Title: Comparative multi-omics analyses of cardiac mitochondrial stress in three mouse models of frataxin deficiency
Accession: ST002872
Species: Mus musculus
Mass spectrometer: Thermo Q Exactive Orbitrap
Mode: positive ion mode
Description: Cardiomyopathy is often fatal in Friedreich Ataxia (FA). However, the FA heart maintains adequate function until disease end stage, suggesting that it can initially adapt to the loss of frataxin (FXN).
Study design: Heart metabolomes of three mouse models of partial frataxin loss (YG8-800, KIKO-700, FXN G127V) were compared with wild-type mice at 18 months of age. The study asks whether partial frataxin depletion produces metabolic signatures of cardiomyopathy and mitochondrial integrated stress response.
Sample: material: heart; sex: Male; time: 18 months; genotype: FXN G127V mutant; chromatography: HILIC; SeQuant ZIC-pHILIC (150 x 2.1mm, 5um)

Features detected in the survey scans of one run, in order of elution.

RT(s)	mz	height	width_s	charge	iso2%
531	760.220	4.3e4	111	-	-
531	286.131	2.7e4	10	-	-
532	162.100	3.3e5	19	-	-
534	168.102	3.3e5	9	-	-
534	307.223	3.0e5	9	-	-
534	147.114	6.9e4	14	-	-
534	80.948	2.3e4	10	-	-
535	285.130	2.5e5	16	-	-
535	185.098	2.5e5	15	-	-
535	144.066	1.5e5	21	-	-
535	286.032	3.1e4	14	-	-
535	142.050	3.0e4	16	-	-
536	162.056	1.7e5	19	-	-
536	162.155	1.1e5	12	-	-
536	245.181	1.0e5	5	-	-
536	147.124	4.4e4	9	-	-
536	140.070	3.5e4	28	-	-
537	165.054	3.1e5	19	-	-
537	105.104	2.4e5	9	-	-
537	221.186	1.2e5	9	-	-
537	227.054	9.7e4	24	-	-
537	212.128	9.4e4	17	-	-
537	218.103	6.3e4	9	-	-
537	204.995	4.2e4	20	-	-
537	447.201	3.7e4	11	-	-
537	107.070	2.8e4	11	-	-
539	462.176	2.0e5	11	-	-
539	341.102	1.4e5	12	-	-
539	180.159	1.1e5	10	-	-
539	423.103	1.0e5	14	-	-
539	326.148	9.9e4	19	-	-
539	201.055	7.4e4	21	-	-
539	343.066	6.8e4	9	-	-
539	426.079	3.8e4	9	-	-
539	94.053	3.7e4	57	-	-
539	94.045	2.7e4	10	-	-
540	233.167	2.8e5	9	-	-
540	278.008	1.5e5	26	-	-
540	305.027	1.5e5	11	-	-
540	319.076	1.2e5	20	-	-
540	221.053	1.2e5	19	-	-
540	80.049	7.2e4	17	-	-
540	483.113	7.1e4	7	-	-
540	163.050	6.7e4	10	-	-
540	325.124	6.3e4	10	-	-
540	362.060	3.6e4	19	-	-
541	344.098	2.7e5	17	-	-
541	205.072	2.3e5	20	-	-
541	264.050	2.3e5	20	-	-
541	267.122	1.5e5	15	-	-
541	266.126	1.4e5	15	-	-
541	423.114	1.4e5	15	-	-
541	169.079	9.5e4	10	-	-
541	327.143	8.9e4	16	-	-
541	232.170	8.2e4	5	-	-
541	87.044	7.8e4	16	-	-
541	283.058	7.7e4	20	-	-
541	684.202	6.6e4	14	-	-
541	265.069	6.5e4	11	-	-
541	345.116	6.1e4	7	-	-
541	363.083	5.9e4	9	-	-
541	425.111	2.8e4	10	-	-
542	122.091	2.0e5	11	-	-
542	265.112	1.5e5	14	-	-
542	324.034	9.2e4	11	-	-
542	248.036	8.4e4	4	-	-
542	146.019	8.3e4	14	-	-
542	119.049	6.7e4	14	-	-
542	185.092	6.4e4	27	-	-
542	378.038	5.6e4	9	-	-
542	157.097	5.4e4	7	-	-
544	144.102	2.2e5	14	-	-
544	446.198	1.4e5	15	-	-
544	499.112	1.1e5	17	-	-
544	407.127	8.7e4	11	-	-
544	118.065	7.9e4	17	-	-
544	156.138	6.4e4	24	-	-
544	89.071	6.3e4	20	-	-
544	262.030	6.2e4	21	-	-
544	400.020	6.1e4	26	-	-
544	164.144	6.1e4	45	-	-
544	147.044	5.9e4	20	-	-
544	247.096	5.5e4	10	-	-
544	166.098	5.4e4	7	-	-
544	328.120	3.3e4	14	-	-
544	463.179	2.4e4	7	-	-
544	383.083	2.4e4	10	-	-
545	291.191	2.6e5	10	-	-
545	206.070	2.6e5	21	-	-
545	154.005	2.2e5	145	-	-
545	178.107	2.0e5	23	-	-
545	439.091	1.1e5	14	-	-
545	272.126	1.1e5	11	-	-
545	286.075	1.0e5	16	-	-
545	384.043	9.4e4	26	-	-
545	363.092	8.7e4	21	-	-
545	182.025	8.6e4	11	-	-
545	179.064	8.5e4	54	-	-
545	110.060	8.3e4	51	-	-
545	139.087	8.1e4	55	-	-
545	173.092	6.6e4	6	-	-
545	379.069	6.4e4	16	-	-
545	473.095	5.6e4	10	-	-
545	318.082	4.8e4	7	-	-
545	223.052	4.7e4	15	-	-
545	286.033	4.3e4	7	-	-
545	371.116	3.8e4	21	-	-
545	303.098	2.2e4	5	-	-
546	144.063	3.4e5	16	-	-
546	86.096	2.9e5	6	-	-
546	273.123	2.1e5	14	-	-
546	164.067	1.5e5	29	-	-
546	228.051	1.4e5	21	-	-
546	195.123	9.1e4	9	-	-
546	84.081	8.2e4	75	-	-
546	142.086	6.4e4	40	-	-
546	171.138	6.0e4	14	-	-
546	444.064	5.7e4	18	-	-
546	404.119	5.2e4	12	-	-
546	201.026	5.1e4	36	-	-
546	289.049	2.7e4	7	-	-
547	122.090	2.8e5	11	-	-
547	203.223	1.8e5	37	-	-
547	227.223	1.0e5	29	-	-
547	259.013	8.9e4	19	-	-
547	116.107	8.3e4	20	-	-
547	73.052	7.1e4	12	-	-
547	568.421	6.8e4	10	-	-
547	160.097	6.4e4	47	-	-
547	280.982	6.3e4	24	-	-
547	307.062	5.5e4	7	-	-
547	264.093	5.1e4	14	-	-
547	140.037	4.9e4	12	-	-
547	200.059	4.8e4	13	-	-
547	138.092	4.6e4	40	-	-
547	156.066	4.2e4	27	-	-
549	215.223	3.1e5	47	1	-
549	280.070	2.7e5	22	-	-
549	262.079	2.0e5	21	-	-
549	250.144	2.0e5	11	-	-
549	194.085	1.7e5	13	-	-
549	205.155	8.5e4	14	-	-
549	270.148	7.7e4	11	-	-
549	190.050	7.2e4	13	-	-
549	190.107	7.0e4	44	-	-
549	303.056	6.8e4	10	-	-
549	104.073	5.6e4	6	-	-
549	379.080	4.5e4	9	-	-
549	248.149	4.5e4	45	-	-
549	244.094	4.4e4	6	-	-
549	173.129	4.3e4	14	-	-
549	153.139	4.3e4	37	-	-
549	98.060	4.2e4	54	-	-
549	213.123	2.3e4	18	-	-
550	139.050	2.8e5	14	-	-
550	161.092	1.7e5	18	-	-
550	460.042	7.5e4	26	-	-
550	267.113	7.2e4	12	-	-
550	170.970	5.9e4	15	-	-
550	759.222	5.7e4	13	-	-
550	147.081	5.6e4	17	-	-
550	244.129	5.5e4	9	-	-
550	407.101	5.4e4	10	-	-
550	466.046	4.9e4	19	-	-
550	327.008	4.9e4	26	-	-
550	203.126	4.8e4	16	-	-
550	112.112	4.4e4	9	-	-
550	270.049	4.3e4	10	-	-
550	158.118	4.0e4	44	-	-
550	141.102	3.8e4	39	-	-
550	263.055	3.1e4	8	-	-
551	148.078	1.3e5	26	-	-
551	207.081	1.1e5	15	-	-
551	122.105	6.0e4	11	-	-
551	203.103	5.8e4	15	-	-
551	167.055	5.1e4	34	-	-
551	158.081	4.9e4	46	-	-
551	280.005	4.9e4	31	-	-
551	201.123	3.9e4	20	-	-
552	119.090	1.5e5	44	-	-
552	122.053	7.3e4	8	-	-
552	192.123	4.8e4	13	-	-
552	87.100	4.4e4	14	-	-
552	246.100	4.3e4	17	-	-
552	182.093	3.7e4	50	-	-
552	264.013	3.7e4	15	-	-
552	183.033	3.7e4	10	-	-
552	286.026	3.6e4	11	-	-
552	342.032	3.6e4	19	-	-
552	218.154	3.6e4	8	-	-
552	202.009	3.4e4	10	-	-
552	184.062	3.3e4	15	-	-
552	260.124	3.1e4	10	-	-
554	157.061	2.2e5	14	-	-
554	234.077	1.9e5	50	-	-
554	255.091	6.2e4	14	-	-
554	147.169	6.0e4	42	-	-
554	129.139	5.5e4	40	-	-
554	157.134	5.4e4	46	-	-
554	172.119	5.2e4	19	-	-
554	241.227	5.1e4	51	-	-
554	168.066	4.9e4	36	-	-
554	153.102	3.8e4	44	-	-
554	142.050	3.7e4	34	-	-
554	685.203	3.4e4	44	-	-
554	241.155	3.4e4	41	-	-
554	140.045	3.3e4	35	-	-
554	171.090	3.2e4	8	-	-
554	186.043	3.1e4	10	-	-
554	200.997	2.9e4	19	-	-
554	186.113	2.5e4	34	-	-
555	194.118	2.2e5	51	-	-
555	204.098	1.6e5	15	-	-
555	417.150	7.6e4	17	-	-
555	384.055	5.7e4	25	-	-
555	152.057	3.8e4	42	-	-
555	260.044	3.6e4	42	-	-
555	198.168	3.4e4	39	-	-
555	209.078	3.2e4	33	-	-
555	368.066	2.6e4	9	-	-
555	127.123	2.5e4	8	-	-
556	97.076	7.4e4	46	-	-
556	158.013	5.2e4	39	-	-
556	297.007	4.6e4	35	-	-
556	301.056	3.0e4	10	-	-
556	128.046	2.5e4	35	-	-
556	130.061	2.3e4	35	-	-
557	176.139	1.2e5	35	-	-
557	188.128	7.4e4	18	-	-
557	302.095	5.5e4	10	-	-
557	145.097	4.5e4	41	-	-
557	181.097	3.2e4	42	-	-
557	199.108	3.2e4	31	-	-
557	180.102	3.0e4	42	-	-
557	265.052	2.7e4	29	-	-
557	147.092	2.7e4	35	-	-
557	832.240	2.3e4	35	-	-
559	158.165	1.8e5	45	-	-
559	109.076	1.8e5	31	-	-
559	147.077	7.9e4	18	-	-
559	197.089	7.3e4	13	-	-
559	128.082	3.9e4	40	-	-
559	181.037	3.9e4	17	-	-
559	160.181	3.2e4	23	-	-
559	164.092	3.1e4	42	-	-
559	245.043	3.0e4	27	-	-
559	219.072	2.5e4	10	-	-
560	102.066	6.5e4	45	-	-
560	127.100	3.2e4	22	-	-
560	130.123	2.5e4	35	-	-
560	146.092	2.4e4	27	-	-
560	188.092	2.4e4	29	-	-
561	127.106	1.8e5	23	-	-
561	255.155	6.1e4	14	-	-
561	277.137	2.8e4	12	-	-
561	167.093	2.7e4	26	-	-
561	170.081	2.3e4	29	-	-
563	194.103	2.4e5	14	1	-
563	179.995	5.3e4	30	-	-
563	279.001	3.0e4	10	-	-
563	223.042	2.9e4	30	-	-
564	239.019	7.6e4	30	-	-
564	298.046	5.8e4	16	-	-
564	203.015	5.2e4	21	-	-
564	192.087	4.2e4	12	-	-
564	281.055	3.8e4	16	-	-
564	282.068	3.7e4	14	-	-
564	89.115	3.1e4	51	-	-
564	302.974	2.7e4	27	-	-
565	174.113	1.1e5	17	-	-
565	379.994	4.5e4	22	-	-
565	134.118	3.8e4	23	-	-
565	205.068	3.6e4	21	-	-
565	181.037	3.2e4	22	-	-
565	150.113	2.9e4	26	-	-
565	207.028	2.6e4	20	-	-
565	218.139	2.4e4	18	-	-
567	284.134	2.5e5	17	1	-
567	258.110	1.6e5	13	-	-
567	329.006	6.1e4	36	-	-
567	322.006	3.6e4	27	-	-
567	218.034	3.1e4	39	-	-
567	420.971	2.8e4	24	-	-
567	197.009	2.8e4	27	-	-
567	249.002	2.7e4	31	-	-
567	340.997	2.6e4	23	-	-
567	325.019	2.3e4	18	-	-
568	127.050	1.1e5	21	-	-
568	364.017	5.7e4	30	-	-
568	304.008	4.0e4	23	-	-
568	254.997	3.5e4	30	-	-
568	265.077	3.3e4	16	-	-
568	404.993	3.2e4	26	-	-
568	422.159	3.2e4	13	-	-
568	306.116	2.9e4	14	-	-
568	191.103	2.8e4	8	-	-
568	184.062	2.5e4	12	-	-
568	337.984	2.2e4	16	-	-
569	170.048	4.8e4	13	-	-
569	338.968	2.9e4	26	-	-
569	208.025	2.7e4	25	-	-
569	197.961	2.7e4	21	-	-
569	127.062	2.3e4	29	-	-
569	210.113	2.2e4	26	-	-
570	203.139	6.0e4	14	-	-
572	144.982	8.8e4	49	-	-
572	117.066	7.3e4	32	-	-
572	99.055	6.8e4	41	-	-
572	131.163	6.4e4	46	-	-
572	385.129	6.3e4	13	-	-
572	171.077	4.4e4	44	-	-
572	344.985	4.1e4	34	-	-
572	223.009	3.9e4	29	-	-
572	179.082	2.8e4	27	-	-
572	177.087	2.6e4	8	-	-
572	96.056	2.6e4	22	-	-
572	184.003	2.5e4	17	-	-
572	202.056	2.5e4	21	-	-
572	286.943	2.4e4	16	-	-
573	101.071	1.0e5	50	-	-
573	131.118	6.8e4	46	-	-
573	155.045	2.2e4	14	-	-
574	262.982	1.8e5	31	-	-
574	225.030	7.0e4	31	-	-
574	165.114	6.7e4	39	-	-
574	206.102	6.6e4	12	-	-
574	114.062	3.2e4	29	-	-
574	191.164	2.3e4	25	-	-
576	183.044	2.2e5	13	-	-
576	128.954	1.9e5	37	-	-
576	206.028	1.7e5	34	-	-
576	162.076	6.7e4	14	-	-
576	126.022	5.7e4	22	-	-
576	168.123	5.3e4	47	-	-
576	100.039	4.7e4	41	-	-
576	227.007	3.9e4	14	-	-
576	142.948	2.5e4	21	-	-
576	94.065	2.4e4	29	-	-
577	276.144	1.9e5	12	1	-
577	207.124	3.3e4	41	-	-
577	209.052	3.0e4	22	-	-
577	238.937	2.6e4	20	-	-
577	265.956	2.4e4	16	-	-
577	210.017	2.2e4	8	-	-
578	166.054	2.5e5	12	-	-
578	112.087	4.3e4	39	-	-
578	188.035	3.6e4	13	-	-
578	211.097	2.9e4	44	-	-
580	197.059	2.6e5	12	-	-
580	168.077	1.8e5	35	-	-
580	219.041	6.7e4	12	-	-
580	241.023	3.9e4	10	-	-
580	193.002	3.0e4	23	-	-
580	174.088	3.0e4	14	-	-
581	254.081	1.7e5	12	-	-
581	290.160	4.8e4	12	-	-
581	238.987	3.5e4	25	-	-
581	393.298	3.0e4	22	-	-
581	250.051	2.8e4	10	-	-
581	830.127	2.7e4	8	-	-
581	107.070	2.6e4	34	-	-
581	301.021	2.5e4	5	-	-
581	178.036	2.3e4	36	-	-
581	224.980	2.2e4	16	-	-
581	237.054	2.2e4	8	-	-
582	786.165	3.0e5	13	1	7
582	148.097	9.6e4	18	-	-
582	103.087	7.1e4	44	-	-
582	264.133	5.1e4	9	-	-
582	276.063	4.7e4	12	-	-
582	156.102	4.0e4	36	-	-
582	186.034	3.1e4	35	-	-
582	180.066	3.1e4	31	-	-
582	137.059	3.0e4	36	-	-
582	220.971	3.0e4	25	-	-
582	168.052	2.4e4	8	-	-
582	218.154	2.4e4	23	-	-
582	285.043	2.3e4	8	-	-
584	210.097	1.6e5	9	-	-
584	263.061	1.2e5	9	-	-
584	808.147	9.0e4	9	1	-
584	114.055	8.4e4	59	-	-
584	320.065	8.2e4	8	-	-
584	127.087	7.3e4	49	-	-
584	239.139	4.0e4	37	-	-
584	150.078	3.0e4	40	-	-
584	136.039	2.8e4	30	-	-
584	164.082	2.6e4	29	-	-
584	148.039	2.3e4	16	-	-
585	276.192	2.9e5	9	-	-
585	372.084	9.2e4	6	-	-
585	154.050	6.8e4	21	-	-
585	161.071	6.7e4	42	-	-
585	279.039	6.5e4	10	-	-
585	172.170	5.1e4	39	-	-
585	169.097	4.9e4	44	-	-
585	134.071	4.2e4	36	-	-
585	155.129	3.3e4	18	-	-
585	83.063	2.9e4	8	-	-
585	165.066	2.9e4	31	-	-
